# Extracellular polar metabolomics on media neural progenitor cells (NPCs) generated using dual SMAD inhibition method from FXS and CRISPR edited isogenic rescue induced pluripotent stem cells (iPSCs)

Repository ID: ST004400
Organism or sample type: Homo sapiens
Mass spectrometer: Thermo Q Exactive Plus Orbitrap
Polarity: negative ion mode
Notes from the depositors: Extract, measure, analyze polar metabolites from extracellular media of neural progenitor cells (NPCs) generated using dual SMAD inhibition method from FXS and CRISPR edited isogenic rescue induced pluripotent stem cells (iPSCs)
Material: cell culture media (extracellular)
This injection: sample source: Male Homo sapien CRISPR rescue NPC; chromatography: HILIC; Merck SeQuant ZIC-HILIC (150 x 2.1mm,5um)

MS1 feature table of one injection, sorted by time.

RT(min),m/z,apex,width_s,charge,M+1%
11.48,131.081,8.3e4,19,-,-
11.48,123.901,7.8e4,51,-,-
11.48,131.044,6.5e4,32,-,-
11.50,135.030,1.6e5,7,-,-
11.50,155.045,7.7e4,17,-,-
11.50,137.046,6.5e4,13,-,-
11.50,218.068,6.4e4,6,-,-
11.52,74.992,4.0e5,10,-,-
11.52,152.970,8.4e4,84,-,-
11.55,148.961,9.0e4,78,-,-
11.60,94.976,1.5e5,10,-,-
11.60,132.037,8.7e4,61,-,-
11.65,135.030,1.2e5,7,-,-
11.65,212.937,8.5e4,84,-,-
11.65,134.972,8.3e4,77,-,-
11.67,132.983,8.6e4,80,-,-
11.67,138.055,7.7e4,78,-,-
11.67,152.034,6.1e4,100,-,-
11.69,172.949,1.3e5,22,-,-
11.72,163.049,6.5e4,30,-,-
11.72,153.066,5.8e4,25,-,-
11.74,94.976,1.3e5,9,-,-
11.74,172.964,9.9e4,17,-,-
11.74,95.009,6.9e4,56,-,-
11.74,78.973,6.5e4,66,-,-
11.77,154.050,6.3e4,25,-,-
11.79,74.992,4.2e5,32,-,-
11.81,237.871,3.7e5,18,-,-
11.81,312.850,1.0e5,19,-,-
11.81,89.013,1.0e5,16,-,-
11.81,320.851,7.2e4,19,-,-
11.81,157.030,6.3e4,16,-,-
11.84,133.051,4.7e5,33,-,-
11.84,234.872,3.2e5,19,-,-
11.84,94.003,1.4e5,9,-,-
11.84,132.019,1.1e5,13,-,-
11.84,135.067,1.0e5,14,-,-
11.84,84.019,7.2e4,7,-,-
11.84,188.093,6.3e4,7,-,-
11.84,372.866,6.2e4,88,-,-
11.84,97.003,5.9e4,7,-,-
11.86,94.992,6.1e5,25,-,-
11.86,240.871,5.3e5,19,-,-
11.86,238.870,3.6e5,21,-,-
11.86,236.870,2.3e5,16,-,-
11.86,242.873,2.2e5,17,-,-
11.86,239.871,2.0e5,20,-,-
11.86,318.848,1.8e5,16,-,-
11.86,316.848,1.4e5,16,-,-
11.86,315.849,1.2e5,22,-,-
11.86,76.003,1.0e5,9,-,-
11.86,314.848,8.0e4,14,-,-
11.86,317.849,7.9e4,19,-,-
11.86,218.068,6.4e4,17,-,-
11.86,149.054,6.1e4,7,-,-
11.93,152.071,6.0e4,16,-,-
11.96,94.950,7.1e4,43,-,-
11.98,212.057,6.6e4,6,-,-
11.98,184.937,6.1e4,62,-,-
11.98,108.032,5.8e4,6,-,-
12.06,94.992,6.2e5,10,-,-
12.06,94.976,1.3e5,7,-,-
12.06,167.057,7.9e4,78,-,-
12.06,217.073,7.9e4,29,-,-
12.06,149.054,7.1e4,7,-,-
12.06,219.088,5.9e4,6,-,-
12.10,133.050,4.2e5,9,-,-
12.10,104.024,7.9e4,12,-,-
12.10,215.093,6.5e4,6,-,-
12.13,122.060,6.2e4,6,-,-
12.15,371.869,7.7e4,86,1,17
12.20,94.971,7.1e4,32,-,-
12.22,94.975,1.3e5,7,-,-
12.25,133.051,6.5e5,12,-,-
12.25,108.019,5.7e5,16,-,-
12.25,124.050,5.0e5,16,-,-
12.25,88.969,4.2e5,14,-,-
12.25,110.035,4.2e5,16,-,-
12.25,135.030,2.4e5,40,-,-
12.25,152.045,2.0e5,45,-,-
12.25,76.003,1.9e5,6,-,-
12.25,138.030,1.9e5,27,-,-
12.25,94.003,1.9e5,16,-,-
12.25,178.061,1.7e5,20,-,-
12.25,213.089,1.6e5,78,-,-
12.25,200.094,1.5e5,17,-,-
12.25,135.066,1.4e5,17,-,-
12.25,156.056,1.4e5,6,-,-
12.25,147.030,1.3e5,17,-,-
12.25,89.013,1.3e5,42,-,-
12.25,203.093,1.2e5,46,-,-
12.25,110.043,1.2e5,27,-,-
12.25,137.046,1.1e5,4,-,-
12.25,149.035,1.1e5,33,-,-
12.25,98.035,1.1e5,22,-,-
12.25,162.030,1.1e5,17,-,-
12.25,97.003,1.0e5,9,-,-
12.25,155.035,1.0e5,6,-,-
12.25,142.040,9.8e4,6,-,-
12.25,153.030,9.6e4,55,-,-
12.25,199.073,9.5e4,23,-,-
12.25,190.061,9.5e4,6,-,-
12.25,177.041,9.2e4,20,-,-
12.25,100.003,9.0e4,56,-,-
12.25,392.864,9.0e4,108,-,-
12.25,84.019,8.8e4,17,-,-
12.25,176.082,8.7e4,39,-,-
12.25,115.014,8.5e4,9,-,-
12.25,185.046,8.4e4,45,-,-
12.25,126.030,8.3e4,7,-,-
12.25,117.045,8.1e4,10,-,-
12.25,170.046,8.1e4,62,-,-
12.25,155.045,8.1e4,38,-,-
12.25,180.077,7.7e4,14,-,-
12.25,218.068,7.6e4,19,-,-
12.25,137.071,7.2e4,19,-,-
12.25,188.093,7.0e4,19,-,-
12.25,192.077,6.7e4,9,-,-
12.25,141.029,6.7e4,7,-,-
12.25,158.126,6.6e4,85,-,-
12.25,189.041,6.6e4,9,-,-
12.25,219.088,6.3e4,6,-,-
12.25,122.071,6.2e4,14,-,-
12.27,94.992,6.4e5,13,-,-
12.30,172.964,1.0e5,6,-,-
12.34,94.992,7.0e5,6,-,-
12.34,133.051,5.4e5,7,-,-
12.34,172.950,1.4e5,55,-,-
12.34,155.036,1.0e5,6,-,-
12.34,177.041,9.0e4,10,-,-
12.34,217.072,8.0e4,9,-,-
12.34,212.057,7.1e4,7,-,-
12.34,118.003,7.0e4,14,-,-
12.34,190.061,6.8e4,9,-,-
12.34,215.093,6.7e4,6,-,-
12.34,218.068,6.2e4,6,-,-
12.37,172.964,1.2e5,7,-,-
12.37,156.056,1.1e5,35,-,-
12.37,182.046,8.2e4,32,-,-
12.37,149.035,8.0e4,16,-,-
12.37,188.093,8.0e4,14,-,-
12.37,144.019,6.6e4,6,-,-
12.37,117.045,6.0e4,6,-,-
12.42,133.050,5.6e5,16,-,-
12.42,153.066,7.1e4,36,-,-
12.42,132.029,6.9e4,22,-,-
12.42,111.044,6.6e4,94,-,-
12.46,219.066,7.9e4,20,-,-
12.46,153.055,7.0e4,149,-,-
12.49,313.186,3.4e5,22,1,15
12.49,397.041,1.4e5,19,-,-
12.49,379.031,1.0e5,19,-,-
12.51,94.983,1.7e5,22,-,-
12.51,185.090,1.2e5,23,-,-
12.51,255.040,8.6e4,23,-,-
12.54,320.063,1.9e5,16,1,19
12.54,203.088,1.7e5,25,-,-
12.54,146.094,1.4e5,14,-,-
12.54,321.060,1.2e5,18,1,5
12.54,457.021,7.3e4,20,-,-
12.54,212.057,6.1e4,7,-,-
12.56,331.184,8.1e4,14,-,-
12.56,157.030,6.0e4,50,-,-
12.61,126.055,5.6e5,30,-,-
12.61,166.017,7.3e4,32,-,-
12.63,172.965,1.2e5,12,-,-
12.63,243.081,6.6e4,25,-,-
12.66,133.051,5.0e5,16,1,10
12.66,135.030,2.0e5,6,-,-
12.66,172.051,8.5e4,29,-,-
12.66,155.035,7.8e4,16,-,-
12.66,182.046,7.6e4,20,-,-
12.66,190.062,6.6e4,7,-,-
12.66,137.071,6.1e4,16,-,-
12.68,94.976,1.5e5,9,-,-
12.71,156.943,4.5e5,222,-,-
12.71,172.950,1.4e5,56,-,-
12.71,175.953,7.6e4,30,-,-
12.71,131.044,6.9e4,37,-,-
12.71,195.051,6.1e4,63,-,-
12.73,133.050,5.5e5,6,-,-
12.73,84.019,9.4e4,10,-,-
12.73,134.972,6.0e4,9,-,-
12.75,135.030,1.9e5,7,-,-
12.75,172.950,1.2e5,27,-,-
12.75,313.931,7.8e4,116,-,-
12.80,133.050,5.4e5,14,-,-
12.80,122.043,7.5e4,150,-,-
12.80,122.071,7.4e4,10,-,-
12.80,97.003,6.0e4,6,-,-
12.83,122.975,7.0e4,12,-,-
12.83,130.035,6.6e4,55,-,-
12.83,136.935,6.2e4,45,-,-
12.83,341.192,8.9e4,12,1,12
12.85,100.003,6.8e4,6,-,-
12.85,74.989,6.5e4,76,-,-
12.85,78.973,5.9e4,25,-,-
12.87,135.030,1.7e5,6,-,-
12.87,152.034,6.0e4,13,-,-
12.97,94.976,1.1e5,6,-,-
